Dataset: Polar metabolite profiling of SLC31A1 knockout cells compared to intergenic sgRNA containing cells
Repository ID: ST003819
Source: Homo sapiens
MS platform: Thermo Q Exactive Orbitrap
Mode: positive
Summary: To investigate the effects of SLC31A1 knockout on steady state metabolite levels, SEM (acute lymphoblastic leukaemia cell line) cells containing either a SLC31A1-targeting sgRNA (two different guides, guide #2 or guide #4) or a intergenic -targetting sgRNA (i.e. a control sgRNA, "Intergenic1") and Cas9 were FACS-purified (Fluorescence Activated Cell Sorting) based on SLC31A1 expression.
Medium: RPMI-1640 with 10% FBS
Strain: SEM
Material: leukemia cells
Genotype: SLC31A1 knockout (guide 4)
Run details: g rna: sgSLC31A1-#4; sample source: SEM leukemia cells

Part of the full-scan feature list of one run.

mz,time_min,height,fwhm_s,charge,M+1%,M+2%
102.055,6.54,1.9e8,16,1,5,-
222.097,6.54,7.0e7,18,1,9,-
217.082,6.60,2.5e6,17,1,7,-
141.066,6.64,1.9e8,13,1,0,-
159.076,6.64,1.6e8,13,1,7,1
123.055,6.64,1.6e7,13,1,7,-
142.069,6.64,1.2e7,13,1,3,1
95.060,6.64,2.4e6,14,1,6,-
83.060,6.66,3.2e6,225,-,-,-
119.082,6.73,7.8e6,41,-,-,-
276.107,6.73,7.0e6,20,1,14,-
129.066,6.75,2.7e6,5,-,-,-
102.055,6.77,1.2e8,13,-,-,-
247.129,6.79,3.5e6,13,1,12,-
219.097,6.81,2.8e6,12,1,9,-
227.102,6.85,5.4e6,14,1,11,-
213.087,6.85,5.4e6,13,-,-,-
129.066,6.87,1.1e7,8,-,-,-
186.076,6.87,7.8e6,11,1,9,-
280.139,6.87,2.8e6,8,1,13,-
130.050,6.87,2.7e6,9,-,-,-
262.128,6.87,2.2e6,9,1,14,-
201.087,6.89,1.3e7,15,1,9,-
198.076,6.89,8.7e6,8,1,10,-
180.066,6.89,3.4e6,8,1,12,-
243.097,6.89,2.7e6,33,-,-,-
228.086,6.89,2.5e6,15,1,12,-
258.097,6.89,2.4e6,9,1,17,12
226.071,6.90,8.9e6,9,1,10,-
230.066,6.90,7.9e6,9,1,10,-
127.050,6.90,5.9e6,8,1,6,-
286.092,6.90,3.4e6,9,1,15,-
109.040,6.90,2.4e6,8,-,-,-
367.005,6.90,2.3e6,7,-,-,-
154.050,6.92,9.2e7,8,1,8,1
260.076,6.92,2.7e7,8,1,11,2
126.055,6.92,1.9e7,8,1,7,2
149.071,6.92,1.9e7,8,1,5,-
204.087,6.92,1.5e7,11,1,8,-
136.039,6.92,8.1e6,8,1,9,-
220.081,6.92,2.7e6,23,1,8,-
143.045,6.92,2.7e6,8,-,-,-
161.092,6.94,6.0e6,28,1,9,-
125.035,6.94,2.8e6,11,-,-,-
190.107,6.94,2.5e6,22,-,-,-
139.050,6.96,9.9e7,8,1,7,1
157.061,6.96,9.6e7,9,1,7,1
184.060,6.96,5.6e6,13,-,-,-
185.056,6.96,2.7e6,10,-,-,-
216.087,6.96,2.3e6,21,-,-,-
121.040,6.98,9.6e6,8,1,5,-
156.065,7.00,4.7e6,20,1,17,-
158.045,7.00,3.1e6,13,-,-,-
202.119,7.04,1.7e7,18,1,8,-
191.103,7.04,9.2e6,66,1,9,-
144.982,7.04,2.2e6,48,-,-,-
183.076,7.06,9.2e6,14,1,7,-
190.071,7.06,2.6e6,15,-,-,-
292.113,7.06,2.3e6,16,-,-,-
214.071,7.08,5.3e6,16,1,10,-
170.092,7.12,1.2e7,12,1,7,-
124.087,7.12,2.5e6,15,-,-,-
124.100,7.15,1.9e7,8,-,-,-
118.086,7.15,1.9e7,15,1,6,-
77.091,7.15,7.8e6,10,-,-,-
140.034,7.15,7.4e6,10,1,7,-
72.081,7.15,2.8e6,10,-,-,-
261.108,7.17,4.4e6,32,1,11,-
194.066,7.17,2.3e6,9,-,-,-
246.097,7.19,7.2e6,17,1,11,-
132.065,7.21,1.8e7,20,1,6,-
150.076,7.21,9.5e6,20,-,-,-
215.102,7.21,6.7e6,13,1,10,-
217.082,7.21,2.5e6,18,1,10,-
221.113,7.23,3.7e7,25,1,8,1
222.097,7.25,1.3e8,15,1,9,1
278.123,7.25,2.5e6,10,1,13,-
244.079,7.27,1.0e7,12,1,8,-
171.076,7.29,5.3e6,10,-,-,-
189.087,7.31,2.5e7,13,1,8,1
213.087,7.31,1.4e7,12,-,-,-
116.073,7.33,7.6e6,5,-,-,-
155.045,7.33,3.2e6,12,1,8,-
229.082,7.37,6.3e6,17,1,9,-
116.066,7.37,3.7e6,9,-,-,-
75.075,7.38,5.5e6,13,-,-,-
116.071,7.40,5.4e8,14,1,0,-
122.084,7.40,8.5e7,12,-,-,-
117.074,7.40,3.0e7,14,1,2,-
70.065,7.40,1.4e7,14,1,6,-
121.081,7.42,3.0e6,12,-,-,-
185.092,7.44,1.9e7,5,1,9,-
184.060,7.46,2.2e8,12,1,9,1
173.056,7.46,2.7e7,13,1,6,1
179.081,7.46,1.3e7,13,1,12,-
166.050,7.46,1.0e7,12,1,9,-
116.067,7.46,3.2e6,12,-,-,-
88.076,7.46,2.6e6,24,1,8,-
156.065,7.48,5.5e6,14,1,6,-
138.055,7.48,5.3e6,14,1,8,-
247.092,7.56,3.7e7,13,1,10,1
150.076,7.61,9.7e6,24,1,6,-
230.077,7.61,5.9e6,18,1,9,-
165.055,7.61,3.1e6,11,1,10,-
186.087,7.61,2.7e6,18,1,9,-
187.071,7.63,4.0e7,13,1,8,-
192.108,7.63,2.0e7,11,-,-,-
169.061,7.63,1.1e7,14,1,7,-
182.081,7.63,1.0e7,11,1,8,-
290.087,7.63,4.9e6,16,1,13,-
136.076,7.63,4.0e6,13,1,10,-
145.100,7.65,6.8e6,11,-,-,-
174.085,7.65,5.8e6,11,-,-,-
130.068,7.65,2.6e6,11,-,-,-
273.108,7.67,3.3e6,15,1,11,-
128.071,7.67,2.1e6,11,-,-,-
206.102,7.71,6.2e6,13,1,9,-
118.086,7.75,8.3e6,48,-,-,-
189.087,7.77,1.8e8,13,1,8,1
171.076,7.77,5.0e7,13,1,8,-
217.082,7.77,4.8e7,13,1,9,1
153.066,7.77,2.0e7,13,1,7,-
233.113,7.79,7.0e6,25,1,10,-
257.077,7.79,3.3e6,13,1,11,-
252.108,7.81,1.7e7,17,1,9,2
199.071,7.84,2.9e6,17,1,10,-
162.112,7.86,3.0e7,10,1,8,-
191.102,7.86,5.6e6,37,-,-,-
227.103,7.86,3.0e6,13,1,12,-
225.087,7.86,2.5e6,14,1,14,-
292.102,7.88,6.0e6,39,-,-,-
294.082,7.88,5.0e6,15,1,11,-
276.071,7.88,2.5e6,15,-,-,-
246.108,7.92,8.7e6,11,1,11,-
146.118,7.92,7.9e6,10,1,8,-
278.087,7.92,5.6e6,17,1,12,-
202.071,7.92,4.4e6,25,-,-,-
194.066,7.92,3.3e6,13,-,-,-
234.097,7.94,1.8e7,15,1,10,1
274.103,7.96,4.3e7,14,1,11,-
201.087,7.96,2.6e7,16,1,9,-
230.113,7.96,1.1e7,14,1,10,-
130.050,7.96,5.4e6,16,1,6,-
89.034,7.96,2.5e6,10,-,-,-
183.076,7.98,3.5e6,12,-,-,-
170.045,8.00,2.3e6,16,-,-,-
236.076,8.02,7.5e6,13,1,9,-
226.071,8.02,3.5e6,12,1,12,-
245.113,8.02,2.9e6,20,1,11,-
204.087,8.04,2.2e7,17,1,9,-
229.082,8.04,1.7e7,10,1,9,-
212.056,8.04,2.9e6,13,-,-,-
255.097,8.05,2.4e6,21,-,-,-
243.097,8.07,2.8e7,13,1,10,1
175.108,8.07,4.5e6,12,1,7,-
316.102,8.09,1.3e7,14,1,12,3
188.103,8.09,2.7e6,20,-,-,-
160.060,8.11,2.9e6,13,-,-,-
261.108,8.13,9.4e6,11,1,12,-
256.045,8.13,3.1e6,11,1,9,-
249.108,8.15,1.1e7,10,1,11,-
224.076,8.15,7.3e6,10,1,7,-
258.097,8.17,2.4e6,42,-,-,-
257.065,8.19,2.3e6,16,-,-,-
166.053,8.25,2.8e7,13,1,5,-
158.092,8.25,5.2e6,10,-,-,-
172.067,8.25,3.4e6,13,-,-,-
149.027,8.25,3.3e6,13,-,-,-
291.118,8.25,2.5e6,33,1,14,-
225.048,8.27,7.8e6,9,1,8,-
199.071,8.27,5.1e6,24,-,-,-
242.066,8.27,3.4e6,13,1,10,-
141.066,8.27,3.4e6,14,1,8,-
137.035,8.30,8.0e7,13,1,7,1
155.045,8.30,2.3e7,13,1,7,-
123.055,8.30,4.5e6,14,1,11,-
203.066,8.32,3.8e8,13,1,8,1
185.056,8.32,2.0e8,13,1,8,1
167.045,8.32,1.1e8,13,1,8,1
121.040,8.32,1.1e7,13,1,5,-
139.050,8.32,8.4e6,13,1,7,-
102.055,8.32,7.4e6,7,-,-,-
149.035,8.32,3.1e6,13,1,11,-
109.040,8.32,2.5e6,11,-,-,-
204.064,8.32,2.3e6,13,-,-,-
214.071,8.36,4.6e7,10,1,10,1
187.071,8.36,7.7e6,11,1,8,-
286.092,8.36,5.3e6,17,1,16,-
162.076,8.38,2.8e7,23,1,7,-
144.066,8.38,6.7e6,44,1,7,-
196.060,8.38,2.3e6,15,-,-,-
346.113,8.40,3.4e6,13,1,12,-
160.060,8.42,1.3e7,9,1,6,-
247.057,8.42,7.3e6,9,1,7,-
178.071,8.44,1.4e7,14,1,6,-
392.118,8.44,1.3e7,13,1,15,3
102.055,8.44,9.5e6,30,-,-,-
171.113,8.44,7.6e6,260,-,-,-
142.050,8.44,6.2e6,17,1,7,6
173.056,8.44,4.0e6,26,1,8,-
236.076,8.46,4.5e7,9,1,8,1
293.098,8.46,1.9e7,10,1,10,2
298.093,8.46,5.2e6,11,1,13,-
266.087,8.46,4.5e6,10,1,10,21
314.053,8.46,2.4e6,8,-,-,-
217.082,8.48,5.4e7,10,1,9,-
143.045,8.48,6.2e6,9,1,6,-
174.076,8.48,3.7e6,37,1,11,-
191.066,8.48,3.0e6,24,-,-,-
323.012,8.48,2.9e6,9,-,-,-
320.097,8.49,1.4e7,14,1,13,2
244.081,8.49,1.0e7,22,1,12,-
232.081,8.49,7.1e6,32,1,10,-
104.071,8.49,6.4e6,80,1,4,-
257.113,8.51,2.6e6,13,1,11,-
216.087,8.57,3.8e6,30,-,-,-
212.095,8.61,1.1e8,17,1,8,5
183.076,8.61,8.6e6,11,1,10,-
153.066,8.61,6.5e6,10,1,7,-
262.092,8.61,4.9e6,61,-,-,-
276.107,8.61,4.5e6,16,1,12,10
277.103,8.61,4.0e6,15,1,11,-
219.097,8.63,2.6e8,10,1,9,1
212.055,8.63,2.9e7,9,1,8,-
201.087,8.63,2.2e7,11,1,9,-
192.087,8.63,8.8e6,15,-,-,-
264.107,8.63,7.4e6,33,1,11,-
206.102,8.63,5.5e6,15,1,11,-
257.065,8.63,4.0e6,10,1,13,-
251.124,8.63,3.7e6,14,1,11,-
223.092,8.63,3.6e6,14,-,-,-
259.092,8.63,3.2e6,17,-,-,-
294.118,8.65,3.6e6,18,1,14,-
156.029,8.67,5.6e6,28,1,8,-
304.102,8.67,3.9e6,34,1,13,-
248.076,8.67,3.0e6,25,1,11,-
713.065,8.67,2.3e6,7,-,-,-
238.092,8.69,2.8e7,10,1,8,2
203.055,8.69,4.1e6,10,-,-,-
239.139,8.69,2.7e6,30,1,18,-
285.108,8.69,2.2e6,16,1,17,-
208.082,8.70,3.2e7,13,1,8,1
190.071,8.70,2.5e7,23,1,7,-
220.081,8.70,1.6e7,15,1,9,-
274.092,8.70,6.0e6,13,1,13,-
172.060,8.70,5.9e6,25,1,8,-
265.103,8.70,4.7e6,11,1,9,-
130.050,8.70,4.4e6,26,-,-,-
322.113,8.70,3.1e6,52,1,13,-
280.102,8.70,3.0e6,31,1,13,-
186.040,8.72,3.8e6,65,1,10,-
206.066,8.72,3.2e6,8,-,-,-
256.081,8.74,1.3e7,10,1,11,-
218.113,8.74,1.2e7,20,-,-,-
272.076,8.74,6.1e6,45,1,12,-
230.066,8.74,3.8e6,11,1,9,-
140.034,8.74,2.6e6,13,-,-,-
228.050,8.74,2.2e6,15,-,-,-
170.045,8.78,2.3e7,13,1,8,-
288.107,8.82,2.5e6,25,1,11,-
120.066,8.84,1.7e7,14,1,4,-
125.076,8.86,1.0e7,13,-,-,-
74.060,8.86,2.2e6,11,-,-,-
165.088,8.88,3.9e7,9,-,-,-
156.077,8.88,1.7e7,9,1,7,-
118.079,8.88,8.4e6,13,-,-,-
390.059,8.88,5.6e6,20,1,15,7
269.113,8.88,2.7e6,13,1,14,-
258.110,8.92,3.8e8,11,1,9,1
132.076,8.92,7.9e7,11,1,0,1
441.162,8.92,1.7e7,11,1,19,3
133.080,8.92,3.5e6,10,1,15,-
184.073,8.92,2.8e6,11,-,-,-
159.076,8.95,2.8e6,10,-,-,-
132.066,8.97,1.7e8,10,1,5,1
233.077,8.97,8.9e6,13,1,7,-
86.060,8.97,6.5e6,11,1,4,-
198.040,8.97,3.0e6,13,1,10,-
215.066,8.99,2.7e6,15,-,-,-
129.066,9.01,5.5e6,10,1,6,-
333.086,9.03,3.3e7,21,1,11,4
90.055,9.03,2.5e7,9,1,3,-
222.097,9.03,2.1e7,11,1,9,1
94.062,9.03,8.8e6,9,-,-,-
200.055,9.03,6.3e6,11,1,10,-
178.071,9.05,7.7e6,7,-,-,-
160.060,9.05,3.6e6,10,1,8,-
282.118,9.07,9.8e6,25,1,11,3
170.058,9.07,6.2e6,3,-,-,-
336.089,9.07,3.8e6,25,1,10,7
247.092,9.09,2.0e7,10,1,9,1
268.102,9.09,1.4e7,14,1,10,-
192.087,9.09,1.1e7,14,1,7,-
242.066,9.09,3.7e6,13,-,-,-
250.092,9.11,1.1e7,17,1,10,-
259.092,9.11,2.3e6,14,1,14,-
170.058,9.13,2.8e7,5,-,-,-
155.045,9.13,9.2e6,9,1,6,-
173.056,9.13,4.2e6,11,1,7,-
408.113,9.13,3.7e6,16,1,15,-
146.092,9.16,1.8e7,6,1,6,-
102.055,9.18,6.6e6,52,-,-,-
348.070,9.20,4.2e6,10,1,12,-
131.053,9.22,5.3e6,5,-,-,-
74.060,9.22,4.9e6,10,-,-,-
120.065,9.24,5.2e7,12,1,5,1
266.087,9.28,5.6e6,14,1,12,3
664.115,9.30,8.2e6,12,1,26,7
332.561,9.30,2.4e6,12,2,23,-
130.050,9.32,3.0e8,12,1,0,1
147.076,9.32,2.6e8,12,1,5,1
131.053,9.32,1.7e7,12,1,3,-
84.044,9.34,1.9e7,13,1,4,-
171.076,9.34,1.4e7,10,1,9,-
101.071,9.34,6.1e6,9,-,-,-
123.055,9.34,2.2e6,14,-,-,-
201.050,9.36,2.3e6,10,1,8,-
249.108,9.38,1.9e7,20,1,10,1
312.092,9.38,2.9e6,29,1,11,-
126.022,9.41,1.7e7,10,-,-,-
83.060,9.41,2.5e6,174,-,-,-
104.107,9.43,2.0e7,5,-,-,-
133.061,9.43,1.5e7,5,1,5,2
168.029,9.45,2.2e6,14,1,8,-
268.102,9.47,1.0e7,21,1,10,-
238.092,9.47,5.7e6,24,1,9,-
316.102,9.47,2.2e6,13,1,13,-
90.055,9.49,2.0e7,10,1,3,-
192.087,9.49,1.3e7,23,1,8,-
104.107,9.51,3.2e7,10,1,6,-
263.087,9.55,7.2e6,12,1,10,-
190.071,9.57,1.1e7,9,1,7,-
118.086,9.57,1.1e7,60,-,-,-
247.045,9.57,2.4e6,10,1,11,-
86.060,9.57,2.2e6,10,-,-,-
106.050,9.59,1.2e7,18,1,3,-
104.071,9.59,9.7e6,13,1,5,-
298.113,9.62,5.9e6,18,1,10,4
182.045,9.62,3.9e6,14,1,10,-
96.044,9.62,3.0e6,14,1,5,-
200.055,9.64,3.9e7,13,1,8,1
144.066,9.64,1.7e7,13,1,7,-
233.077,9.64,6.0e6,10,-,-,-
180.087,9.66,2.6e7,14,1,6,1
162.076,9.68,9.8e7,13,1,7,1
290.098,9.70,5.0e6,9,-,-,-
76.039,9.72,4.5e6,9,-,-,-
252.108,9.72,3.3e6,18,-,-,-
399.144,9.74,1.1e7,12,1,18,5
125.000,9.76,7.6e6,5,-,-,-
102.055,9.82,1.4e7,7,1,5,-
184.080,9.82,8.0e6,11,-,-,-
184.139,9.82,4.6e6,14,-,-,-
184.006,9.82,4.6e6,17,1,7,-
427.105,9.82,3.7e6,10,-,-,-
84.044,9.84,1.5e7,7,1,4,-
154.074,9.84,4.0e6,11,-,-,-
171.076,9.84,3.1e6,14,1,14,-
184.073,9.85,1.5e9,16,1,6,1
148.060,9.85,1.7e8,11,1,0,1
130.050,9.85,7.7e7,8,1,6,1
367.139,9.85,4.1e7,9,1,11,2
125.000,9.85,1.1e7,9,1,3,-
149.064,9.85,9.1e6,11,1,16,-
185.071,9.85,5.3e6,15,-,-,-
98.984,9.85,2.9e6,13,-,-,-
262.050,9.87,5.3e7,18,1,4,3
395.161,9.87,2.4e6,14,1,17,-
184.141,9.89,4.4e6,11,-,-,-
131.118,9.89,3.8e6,10,1,9,-
131.118,9.95,4.2e6,12,1,8,-
159.076,9.95,2.2e6,9,-,-,-
136.060,10.01,5.2e7,12,1,4,1
206.055,10.01,7.5e6,26,-,-,-
90.055,10.01,5.3e6,12,1,4,-
222.097,10.03,4.1e6,25,-,-,-
398.081,10.03,2.7e6,15,1,14,-
505.069,10.05,3.3e7,12,1,21,9
508.073,10.05,4.1e6,12,1,16,-
328.123,10.07,6.0e6,16,1,11,-
194.066,10.07,3.3e6,10,1,5,-
176.055,10.07,3.2e6,8,1,8,-
428.036,10.08,4.1e6,14,-,-,-
173.021,10.08,3.4e6,9,-,-,-
98.984,10.08,2.4e6,13,-,-,-
268.102,10.12,3.1e6,18,1,10,-
220.081,10.14,7.0e6,35,1,10,-
250.092,10.18,9.5e6,12,1,11,2
192.087,10.20,7.1e6,36,1,8,-
178.071,10.20,4.2e6,33,1,8,-
166.071,10.22,2.5e8,10,-,-,-
205.082,10.22,1.2e7,10,1,7,-
166.071,10.30,3.0e8,7,1,6,1
120.065,10.31,1.1e7,23,1,4,-
230.066,10.35,3.4e7,15,1,9,1
322.113,10.41,2.7e6,27,1,14,-
102.055,10.43,4.0e6,72,-,-,-
318.081,10.43,2.5e6,13,1,14,-
233.065,10.45,4.1e6,10,1,9,-
215.055,10.45,3.8e6,12,1,11,-
